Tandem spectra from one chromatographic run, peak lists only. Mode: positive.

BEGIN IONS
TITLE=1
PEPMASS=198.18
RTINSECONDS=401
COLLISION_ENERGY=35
156.8572 100
180.1342 67
124.9850 63
82.9600 56
96.8693 55
106.8905 52
110.9754 36
92.9261 33
127.9798 25
81.9715 15
94.9117 15
120.8690 14
68.9003 14
163.1938 12
END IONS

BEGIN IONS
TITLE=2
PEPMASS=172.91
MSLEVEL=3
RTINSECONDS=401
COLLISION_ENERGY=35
116.9380 100
58.9316 80
114.5526 72
END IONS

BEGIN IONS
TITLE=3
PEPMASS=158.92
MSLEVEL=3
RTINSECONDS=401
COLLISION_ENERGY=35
96.8996 100
114.8156 43
112.8429 5
100.9609 4
END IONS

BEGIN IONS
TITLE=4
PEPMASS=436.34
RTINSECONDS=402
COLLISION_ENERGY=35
391.0023 100
412.4535 2
417.6546 1
END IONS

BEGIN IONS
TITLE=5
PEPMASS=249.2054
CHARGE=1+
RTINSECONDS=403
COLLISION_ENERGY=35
172.8665 100
230.8994 10
116.9035 7
202.9532 3
208.8696 2
160.8879 2
243.3042 2
188.8368 1
END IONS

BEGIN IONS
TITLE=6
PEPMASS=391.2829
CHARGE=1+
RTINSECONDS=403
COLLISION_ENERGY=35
279.0129 100
148.9456 95
149.9993 54
166.9792 45
279.8745 36
261.1327 18
306.9013 13
351.0145 6
113.0104 4
END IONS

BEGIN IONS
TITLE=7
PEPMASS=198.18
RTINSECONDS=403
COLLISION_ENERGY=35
156.8955 100
96.9049 87
93.0057 84
107.0303 71
114.0611 69
80.9086 62
181.1796 56
82.8915 50
78.8782 40
125.1144 37
127.8792 34
155.1047 31
100.0292 28
69.0231 28
END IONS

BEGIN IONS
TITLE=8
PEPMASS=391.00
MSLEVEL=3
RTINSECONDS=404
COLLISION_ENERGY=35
148.9215 100
166.9265 50
278.9861 41
END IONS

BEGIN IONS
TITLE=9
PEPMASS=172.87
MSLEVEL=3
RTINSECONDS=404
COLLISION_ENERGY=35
114.9315 100
116.8516 44
58.9549 29
100.8876 23
END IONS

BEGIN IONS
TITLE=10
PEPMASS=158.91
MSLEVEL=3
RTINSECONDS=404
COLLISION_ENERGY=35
96.8533 100
114.7124 10
113.0732 4
END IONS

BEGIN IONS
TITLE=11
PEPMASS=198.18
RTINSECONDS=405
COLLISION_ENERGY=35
156.8077 100
97.0152 97
179.9831 58
82.9762 52
120.9454 52
124.9107 35
94.9809 35
100.1040 34
106.9789 30
110.9664 28
68.9971 17
92.9471 17
135.0790 15
81.0335 15
END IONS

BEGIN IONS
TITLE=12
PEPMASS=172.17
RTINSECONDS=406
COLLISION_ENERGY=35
130.8935 100
153.9834 13
150.9963 4
155.0546 4
160.9257 2
163.0793 2
141.8522 1
131.9027 1
END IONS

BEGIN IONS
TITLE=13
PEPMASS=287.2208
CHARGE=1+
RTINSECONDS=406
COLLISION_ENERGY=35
269.2400 100
245.8688 63
217.1680 52
258.0802 51
242.1101 24
241.1461 22
199.0246 20
174.9209 18
163.2106 17
224.9140 16
246.8511 15
259.7826 14
164.8330 13
125.0896 12
END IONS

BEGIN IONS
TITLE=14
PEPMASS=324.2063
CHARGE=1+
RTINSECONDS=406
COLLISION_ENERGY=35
269.2581 100
268.1524 25
213.0928 3
307.1210 3
END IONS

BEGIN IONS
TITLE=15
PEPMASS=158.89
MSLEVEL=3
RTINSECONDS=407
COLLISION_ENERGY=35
96.7939 100
114.9129 14
128.8088 4
END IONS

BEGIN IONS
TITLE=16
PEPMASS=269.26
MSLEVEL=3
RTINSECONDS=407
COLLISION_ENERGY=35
213.0790 100
212.0705 26
253.0484 4
END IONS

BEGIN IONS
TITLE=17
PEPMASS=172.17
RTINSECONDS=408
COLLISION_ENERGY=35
130.8560 100
153.9561 13
144.0832 3
114.0234 2
135.8756 2
112.1049 2
150.8606 2
99.9416 1
END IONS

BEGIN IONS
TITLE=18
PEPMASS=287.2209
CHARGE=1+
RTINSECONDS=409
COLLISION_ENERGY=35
269.1342 100
259.0089 54
228.1437 44
225.1386 39
161.1302 36
270.2607 35
223.1371 22
END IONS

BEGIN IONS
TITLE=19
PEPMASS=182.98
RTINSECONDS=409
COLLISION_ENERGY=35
141.8293 100
122.9742 2
104.9696 1
END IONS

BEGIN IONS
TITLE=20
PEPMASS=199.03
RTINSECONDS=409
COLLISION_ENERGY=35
157.9925 100
180.7793 87
110.9475 59
83.0947 47
154.9391 36
96.9195 35
120.8663 30
93.0810 28
125.0480 22
171.0014 21
79.0471 19
162.9202 18
128.1300 16
71.8822 15
END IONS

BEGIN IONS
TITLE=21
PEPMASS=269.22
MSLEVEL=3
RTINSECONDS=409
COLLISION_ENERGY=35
213.1655 100
212.1617 42
253.2670 10
168.3202 6
183.9088 3
196.7030 3
END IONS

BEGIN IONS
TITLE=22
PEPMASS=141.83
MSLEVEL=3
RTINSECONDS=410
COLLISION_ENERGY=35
97.8297 100
113.7041 3
END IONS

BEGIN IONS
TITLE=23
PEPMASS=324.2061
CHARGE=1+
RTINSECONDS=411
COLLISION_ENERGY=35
269.2029 100
268.1355 29
211.9592 3
308.2985 2
283.8916 2
213.0927 2
END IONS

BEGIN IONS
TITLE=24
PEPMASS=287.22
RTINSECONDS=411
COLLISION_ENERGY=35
246.0751 100
269.1383 83
124.9315 60
224.9456 49
199.0201 39
174.9713 29
216.9860 26
242.3038 18
210.9082 14
227.8997 11
207.1971 10
247.0864 9
264.0534 9
223.0241 7
END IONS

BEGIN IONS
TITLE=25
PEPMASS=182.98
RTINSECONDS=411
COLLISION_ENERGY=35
141.8771 100
159.8037 3
END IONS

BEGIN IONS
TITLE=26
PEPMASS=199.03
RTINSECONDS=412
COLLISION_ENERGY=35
157.9277 100
181.1908 28
128.9947 26
82.9796 21
94.1027 16
122.0408 15
95.0244 13
156.9915 12
93.0251 5
84.0349 5
110.9917 4
END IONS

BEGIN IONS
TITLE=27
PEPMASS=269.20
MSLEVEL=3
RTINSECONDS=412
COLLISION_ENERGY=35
213.0843 100
212.0708 38
253.2048 6
252.1776 1
END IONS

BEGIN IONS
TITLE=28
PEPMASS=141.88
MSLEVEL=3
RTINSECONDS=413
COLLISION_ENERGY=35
97.8992 100
113.8994 5
END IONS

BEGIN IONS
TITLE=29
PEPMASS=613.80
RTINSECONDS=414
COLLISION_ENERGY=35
255.2374 100
436.7216 84
597.0910 70
461.1239 62
END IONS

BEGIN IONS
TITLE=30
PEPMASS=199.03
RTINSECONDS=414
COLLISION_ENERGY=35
157.9746 100
83.0624 75
95.0455 72
181.0484 58
155.0915 54
156.1609 54
81.0900 51
112.9606 50
121.1236 47
126.8918 36
78.9722 32
110.8768 31
70.9223 28
163.9566 27
END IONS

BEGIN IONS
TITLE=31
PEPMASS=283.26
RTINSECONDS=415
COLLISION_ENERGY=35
265.1504 100
241.9904 45
227.1773 24
247.1952 23
213.0774 17
143.1447 16
241.0444 14
132.9695 9
236.9659 9
195.1689 8
121.0017 8
259.3144 7
239.2351 7
97.1194 4
END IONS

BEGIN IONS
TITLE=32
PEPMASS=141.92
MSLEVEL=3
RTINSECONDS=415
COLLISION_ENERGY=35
97.8647 100
113.8259 5
END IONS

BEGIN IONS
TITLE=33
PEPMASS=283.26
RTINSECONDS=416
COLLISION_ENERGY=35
265.1918 100
247.2758 23
242.0753 19
183.1156 11
111.0972 9
199.1293 9
86.9492 6
169.0661 6
225.1655 5
213.0160 4
270.8031 4
241.1187 4
132.8934 4
266.1234 3
END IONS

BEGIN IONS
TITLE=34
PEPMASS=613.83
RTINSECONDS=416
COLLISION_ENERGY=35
443.2957 100
594.9212 69
598.4579 59
325.1864 41
570.5610 36
525.5026 23
554.9267 19
END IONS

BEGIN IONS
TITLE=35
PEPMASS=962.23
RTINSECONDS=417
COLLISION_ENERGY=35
334.6617 100
592.1230 55
855.8865 41
926.5714 39
END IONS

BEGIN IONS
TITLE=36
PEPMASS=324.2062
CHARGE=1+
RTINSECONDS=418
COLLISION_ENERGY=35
268.1935 100
212.0775 3
END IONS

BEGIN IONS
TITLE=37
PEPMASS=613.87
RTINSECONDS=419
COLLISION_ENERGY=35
426.3592 100
538.9002 59
570.8970 51
586.4053 21
END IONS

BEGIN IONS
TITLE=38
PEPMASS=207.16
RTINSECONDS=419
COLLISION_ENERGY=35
151.0489 100
132.8392 71
145.0158 48
118.8804 16
120.9936 10
160.8876 6
189.0370 6
147.0398 5
166.0202 3
101.1070 3
111.0893 2
167.1166 2
END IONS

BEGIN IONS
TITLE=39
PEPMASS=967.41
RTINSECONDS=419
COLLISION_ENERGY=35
352.3937 100
788.6244 56
923.4603 53
438.9761 47
END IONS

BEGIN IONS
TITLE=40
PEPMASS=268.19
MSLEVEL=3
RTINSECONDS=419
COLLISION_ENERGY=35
212.0757 100
252.1615 9
184.1581 2
END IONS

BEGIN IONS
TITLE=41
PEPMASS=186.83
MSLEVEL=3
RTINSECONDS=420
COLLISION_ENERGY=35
145.9452 100
124.8875 43
114.7706 42
96.8824 25
142.9256 24
163.9233 6
END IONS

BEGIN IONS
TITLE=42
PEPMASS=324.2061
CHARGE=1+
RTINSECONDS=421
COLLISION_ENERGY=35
268.1432 100
212.1447 2
END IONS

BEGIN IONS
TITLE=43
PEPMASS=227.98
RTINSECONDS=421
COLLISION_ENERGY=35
186.8937 100
219.2205 1
207.0401 1
END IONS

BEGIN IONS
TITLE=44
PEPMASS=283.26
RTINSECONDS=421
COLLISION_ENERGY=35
265.2415 100
241.8276 28
149.1615 8
226.9943 8
177.1073 6
165.1186 6
134.9910 5
237.0016 3
204.9573 3
163.1388 3
128.9336 2
122.9109 2
133.0602 2
83.0687 2
END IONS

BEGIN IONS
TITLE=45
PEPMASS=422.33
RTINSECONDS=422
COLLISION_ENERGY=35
390.9094 100
407.8611 17
404.0808 8
200.9879 7
375.9626 7
329.9025 6
404.8548 3
381.4404 2
END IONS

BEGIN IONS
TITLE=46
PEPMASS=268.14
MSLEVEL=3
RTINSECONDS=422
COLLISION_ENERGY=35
212.0499 100
252.1693 6
END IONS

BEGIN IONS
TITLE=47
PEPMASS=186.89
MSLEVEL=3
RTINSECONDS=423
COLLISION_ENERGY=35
145.8977 100
114.8864 39
142.7964 33
124.8961 28
96.9454 15
178.1575 9
163.8106 4
169.0349 4
135.8114 3
128.9089 2
END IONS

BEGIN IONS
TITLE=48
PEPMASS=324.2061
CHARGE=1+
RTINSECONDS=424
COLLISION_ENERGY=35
268.1613 100
212.1256 4
END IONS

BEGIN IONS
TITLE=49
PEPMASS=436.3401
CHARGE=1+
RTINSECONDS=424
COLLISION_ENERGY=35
391.0419 100
419.1246 5
411.7039 4
335.8347 3
415.3565 1
260.7107 1
END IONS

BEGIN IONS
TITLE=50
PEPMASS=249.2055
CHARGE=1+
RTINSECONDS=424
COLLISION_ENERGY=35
172.9526 100
174.9959 19
114.9462 18
230.9097 12
116.9296 4
101.0409 4
206.1628 2
218.9117 2
202.9891 2
220.8017 1
END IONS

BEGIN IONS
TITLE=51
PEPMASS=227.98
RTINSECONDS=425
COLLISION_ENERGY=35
186.9480 100
204.6051 2
168.9649 1
123.1903 1
END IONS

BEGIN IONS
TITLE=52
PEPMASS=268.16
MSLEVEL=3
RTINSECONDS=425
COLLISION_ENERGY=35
212.0676 100
252.1117 5
132.8268 2
225.4532 1
END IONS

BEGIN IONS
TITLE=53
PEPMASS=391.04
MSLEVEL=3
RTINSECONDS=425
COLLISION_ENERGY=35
260.6729 100
148.8761 87
279.0030 59
167.2398 26
375.9882 24
268.7773 15
347.6729 12
278.2463 12
271.8302 11
END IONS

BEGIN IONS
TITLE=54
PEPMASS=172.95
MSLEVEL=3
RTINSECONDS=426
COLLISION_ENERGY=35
114.9677 100
117.0312 76
114.1177 19
END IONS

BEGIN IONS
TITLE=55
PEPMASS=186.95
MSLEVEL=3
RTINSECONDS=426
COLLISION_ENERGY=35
145.8881 100
124.7240 52
142.7613 37
114.7945 28
163.7719 24
172.0351 5
168.9645 4
96.7356 2
END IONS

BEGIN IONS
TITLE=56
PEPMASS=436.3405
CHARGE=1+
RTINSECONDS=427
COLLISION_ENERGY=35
391.0709 100
394.9753 5
419.3755 3
148.9636 3
278.9013 2
415.4699 1
END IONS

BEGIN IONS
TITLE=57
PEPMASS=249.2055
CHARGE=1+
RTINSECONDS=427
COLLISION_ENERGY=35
172.9020 100
175.0296 13
231.0106 11
100.9105 5
191.2319 4
81.0072 2
207.8926 2
202.9754 2
193.0967 1
208.8065 1
END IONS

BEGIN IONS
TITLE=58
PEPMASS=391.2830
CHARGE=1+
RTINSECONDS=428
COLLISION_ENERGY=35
148.9538 100
280.0574 50
150.0742 47
346.0036 31
363.9565 10
262.0421 7
244.1308 6
END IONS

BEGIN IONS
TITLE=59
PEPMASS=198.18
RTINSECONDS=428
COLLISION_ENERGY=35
156.9424 100
82.8772 82
96.9171 57
180.0092 52
94.9430 50
107.0336 44
121.0513 41
92.9621 34
127.9924 32
111.0375 30
163.1221 30
125.0200 25
100.0439 24
80.8708 23
END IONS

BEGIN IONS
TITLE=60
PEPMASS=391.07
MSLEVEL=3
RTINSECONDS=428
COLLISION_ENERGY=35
278.8903 100
166.9234 19
148.9268 8
222.9553 8
END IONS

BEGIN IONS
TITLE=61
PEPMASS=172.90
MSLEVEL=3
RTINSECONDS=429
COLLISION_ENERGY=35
116.7866 100
114.7087 51
END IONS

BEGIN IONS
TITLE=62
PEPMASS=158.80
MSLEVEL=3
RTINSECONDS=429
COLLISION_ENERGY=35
96.8401 100
114.8818 52
112.8207 7
106.9828 3
116.8184 2
128.9939 2
117.9883 2
END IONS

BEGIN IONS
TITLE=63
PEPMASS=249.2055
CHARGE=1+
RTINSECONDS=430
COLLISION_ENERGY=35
172.9276 100
230.9273 7
193.2095 5
174.8714 5
203.1450 2
191.0401 2
208.7736 2
132.9349 2
207.7888 1
END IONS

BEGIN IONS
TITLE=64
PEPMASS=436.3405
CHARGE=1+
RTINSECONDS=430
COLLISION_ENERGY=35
391.1683 100
419.1624 6
279.0532 6
429.2057 5
260.7336 3
393.7186 2
254.2575 2
416.3083 1
END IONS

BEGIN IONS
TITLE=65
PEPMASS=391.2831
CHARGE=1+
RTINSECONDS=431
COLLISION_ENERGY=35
148.9625 100
261.8940 85
168.0718 71
167.1832 71
261.0376 61
149.8201 56
280.1253 55
END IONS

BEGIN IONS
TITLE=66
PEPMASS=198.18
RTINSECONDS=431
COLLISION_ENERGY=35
156.8858 100
96.9555 60
120.8953 49
93.0328 28
94.9947 25
106.8731 24
83.0187 22
125.0654 18
68.9908 16
113.9563 15
128.1575 14
81.0745 11
100.0626 11
135.0586 11
END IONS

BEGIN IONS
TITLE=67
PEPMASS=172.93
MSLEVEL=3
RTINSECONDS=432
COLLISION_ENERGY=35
114.4485 100
116.9230 72
58.9849 65
115.1203 40
END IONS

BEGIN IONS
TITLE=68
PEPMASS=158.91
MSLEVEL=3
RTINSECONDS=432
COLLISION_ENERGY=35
96.8498 100
114.7812 35
128.9160 6
117.9022 3
112.9187 2
140.3633 2
137.9202 1
END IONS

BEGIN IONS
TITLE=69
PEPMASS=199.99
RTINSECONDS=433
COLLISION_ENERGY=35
158.9303 100
181.8554 2
130.0140 2
114.1141 2
96.8528 2
176.9931 1
END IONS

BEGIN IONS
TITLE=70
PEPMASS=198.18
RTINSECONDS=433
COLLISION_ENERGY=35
156.8147 100
82.9998 67
120.9515 55
95.0024 47
96.8680 43
106.9271 37
99.9498 26
179.9443 24
110.9653 21
128.0853 19
80.9773 18
109.1119 12
125.0561 11
142.1487 10
END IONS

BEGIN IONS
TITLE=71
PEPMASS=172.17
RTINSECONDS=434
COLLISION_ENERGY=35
130.8682 100
129.0432 2
109.9407 2
162.4729 2
88.7536 2
END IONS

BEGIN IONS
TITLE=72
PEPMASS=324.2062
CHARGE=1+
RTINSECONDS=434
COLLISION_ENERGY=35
269.1505 100
268.1811 22
213.2046 3
212.1109 1
283.9324 1
END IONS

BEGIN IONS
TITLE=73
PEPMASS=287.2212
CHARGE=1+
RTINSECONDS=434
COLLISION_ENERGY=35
225.1166 100
198.9231 95
187.0723 84
269.1319 83
243.2664 66
258.8529 46
241.1468 39
222.9743 36
158.8658 33
246.8842 28
229.0178 24
274.9937 21
174.9830 18
246.0091 18
END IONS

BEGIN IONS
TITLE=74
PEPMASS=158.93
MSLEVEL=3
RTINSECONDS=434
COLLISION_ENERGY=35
96.8279 100
114.8963 29
128.7845 8
112.9121 2
98.8887 2
117.3933 1
100.8212 1
116.6256 1
END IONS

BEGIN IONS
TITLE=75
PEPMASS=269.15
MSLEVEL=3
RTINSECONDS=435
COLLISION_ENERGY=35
213.1806 100
212.0516 49
197.1254 6
253.2401 3
252.5909 3
168.1623 2
209.4670 1
225.2017 1
184.1698 1
184.9644 1
END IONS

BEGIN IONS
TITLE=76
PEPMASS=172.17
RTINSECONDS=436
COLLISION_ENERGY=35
130.8993 100
125.9066 3
155.0322 3
153.9273 2
END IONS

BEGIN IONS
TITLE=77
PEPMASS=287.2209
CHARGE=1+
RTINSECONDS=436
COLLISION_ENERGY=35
269.2337 100
222.9646 89
160.9359 84
199.0083 50
225.2130 50
243.2013 43
163.0062 30
246.9659 22
157.0302 16
246.0118 15
211.2309 15
269.9438 15
189.0208 13
END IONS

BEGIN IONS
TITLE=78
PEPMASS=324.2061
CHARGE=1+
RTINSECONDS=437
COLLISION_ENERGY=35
269.2769 100
268.1528 21
213.0987 2
307.3494 1
END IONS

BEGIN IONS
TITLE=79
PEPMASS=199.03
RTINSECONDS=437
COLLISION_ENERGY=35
157.8683 100
111.1073 44
181.0937 31
94.9666 28
121.1532 24
81.0101 23
97.0458 18
114.1526 16
69.0022 15
127.9539 14
70.9477 14
82.9733 13
141.9268 13
83.8907 12
END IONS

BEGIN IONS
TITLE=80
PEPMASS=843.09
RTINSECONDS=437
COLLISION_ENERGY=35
414.6368 100
END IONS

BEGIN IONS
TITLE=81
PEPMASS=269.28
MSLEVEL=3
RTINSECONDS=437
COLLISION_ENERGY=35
213.0402 100
212.1034 38
253.2279 9
150.0444 2
225.0409 2
184.0485 2
156.1588 1
END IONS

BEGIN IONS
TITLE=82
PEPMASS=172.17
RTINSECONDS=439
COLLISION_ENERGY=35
112.9427 100
154.0164 99
155.1041 52
125.9836 52
115.9633 31
79.9868 30
136.0149 16
127.8491 16
114.1297 13
END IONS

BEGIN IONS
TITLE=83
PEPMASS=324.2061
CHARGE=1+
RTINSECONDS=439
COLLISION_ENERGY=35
269.2268 100
268.1394 23
213.0729 2
212.1853 1
END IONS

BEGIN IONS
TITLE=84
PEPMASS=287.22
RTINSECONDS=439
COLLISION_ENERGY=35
225.0969 100
160.9968 52
229.2212 49
277.8172 47
264.1487 37
199.1413 33
273.2274 26
269.2776 24
270.2445 20
175.0839 19
217.0865 19
245.7271 18
259.0685 16
238.9941 13
END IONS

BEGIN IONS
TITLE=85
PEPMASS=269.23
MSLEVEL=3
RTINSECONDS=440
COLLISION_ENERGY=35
213.1188 100
212.1390 27
253.0704 7
148.9181 5
185.1514 2
END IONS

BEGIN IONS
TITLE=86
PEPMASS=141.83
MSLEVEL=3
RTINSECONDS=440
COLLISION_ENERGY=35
97.8187 100
113.8271 4
END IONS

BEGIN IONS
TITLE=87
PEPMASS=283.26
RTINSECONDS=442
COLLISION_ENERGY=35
265.2777 100
108.9929 37
165.1995 25
242.0910 24
237.0193 22
247.1920 16
199.2187 6
163.0368 5
225.0333 4
END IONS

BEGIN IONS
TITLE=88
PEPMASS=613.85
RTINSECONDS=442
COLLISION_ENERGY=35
567.9893 100
201.2109 93
END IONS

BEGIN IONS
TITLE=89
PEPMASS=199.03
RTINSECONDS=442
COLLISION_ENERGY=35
157.8954 100
96.8972 59
82.9003 43
181.0474 35
110.9585 33
142.1647 25
80.9541 22
97.8818 17
128.0138 17
106.9076 15
135.0949 13
92.9198 13
162.9632 10
99.8854 10
END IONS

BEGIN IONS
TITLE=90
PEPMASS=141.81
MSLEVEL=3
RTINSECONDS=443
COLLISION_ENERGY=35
97.8830 100
113.9257 4
END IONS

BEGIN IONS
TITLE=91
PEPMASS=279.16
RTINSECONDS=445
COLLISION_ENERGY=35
204.7673 100
166.8391 31
148.9324 21
260.7990 8
232.9196 8
238.0556 6
222.9015 6
221.1610 2
238.9050 1
END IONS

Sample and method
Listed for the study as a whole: food metagenome, blank sample
Acquired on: LTQ-FT (Thermo Fisher Scientific)
Run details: food: Tofu; organism: food metagenome
Data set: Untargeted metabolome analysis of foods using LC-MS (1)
